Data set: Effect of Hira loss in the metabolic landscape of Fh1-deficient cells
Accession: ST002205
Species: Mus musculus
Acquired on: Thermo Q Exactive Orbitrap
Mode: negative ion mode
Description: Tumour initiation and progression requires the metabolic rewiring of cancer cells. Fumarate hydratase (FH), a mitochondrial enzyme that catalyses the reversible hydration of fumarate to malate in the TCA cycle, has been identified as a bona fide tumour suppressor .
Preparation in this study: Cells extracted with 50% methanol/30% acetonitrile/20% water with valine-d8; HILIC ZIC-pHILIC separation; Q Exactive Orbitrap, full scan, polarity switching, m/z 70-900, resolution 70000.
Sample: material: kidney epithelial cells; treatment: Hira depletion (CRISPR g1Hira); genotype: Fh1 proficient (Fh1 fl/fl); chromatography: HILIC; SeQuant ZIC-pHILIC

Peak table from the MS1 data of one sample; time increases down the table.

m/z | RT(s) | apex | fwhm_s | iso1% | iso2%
172.001 | 751 | 8.5e4 | 56 | - | -
425.082 | 753 | 9.9e5 | 9 | 17 | -
194.901 | 753 | 2.5e5 | 59 | - | -
362.052 | 753 | 2.0e5 | 14 | - | -
125.900 | 753 | 1.9e5 | 9 | - | -
536.070 | 753 | 1.3e5 | 7 | - | -
87.009 | 754 | 4.7e5 | 15 | - | -
141.003 | 754 | 1.4e5 | 43 | - | -
319.044 | 754 | 1.3e5 | 12 | - | -
102.064 | 755 | 1.5e5 | 281 | - | -
137.025 | 755 | 1.0e5 | 21 | - | -
500.974 | 756 | 2.3e5 | 16 | - | -
96.966 | 756 | 2.0e5 | 7 | - | -
272.001 | 756 | 1.5e5 | 9 | - | -
405.000 | 756 | 8.2e4 | 15 | - | -
357.000 | 757 | 7.5e5 | 9 | 7 | -
723.922 | 757 | 9.1e4 | 24 | - | -
426.023 | 758 | 1.1e6 | 19 | 10 | -
158.926 | 758 | 2.5e5 | 6 | - | -
356.990 | 758 | 2.0e5 | 12 | - | -
118.999 | 758 | 1.4e5 | 12 | - | -
96.977 | 758 | 1.3e5 | 10 | - | -
529.957 | 758 | 1.2e5 | 16 | - | -
454.977 | 758 | 1.0e5 | 9 | - | -
125.900 | 760 | 1.4e5 | 7 | - | -
136.950 | 760 | 8.9e4 | 15 | - | -
152.927 | 760 | 8.6e4 | 17 | - | -
603.967 | 761 | 6.8e5 | 17 | 13 | -
73.029 | 761 | 4.6e5 | 136 | - | -
80.965 | 761 | 3.3e5 | 24 | - | -
149.009 | 761 | 1.7e5 | 15 | - | -
126.499 | 761 | 1.5e5 | 16 | - | -
382.551 | 761 | 1.3e5 | 12 | - | -
219.563 | 762 | 5.8e5 | 8 | 19 | -
103.999 | 762 | 5.6e5 | 247 | - | -
440.133 | 762 | 4.6e5 | 8 | 29 | -
263.476 | 762 | 3.2e5 | 17 | - | -
134.047 | 762 | 2.0e5 | 73 | - | -
200.987 | 763 | 1.3e5 | 54 | - | -
325.001 | 763 | 9.6e4 | 9 | - | -
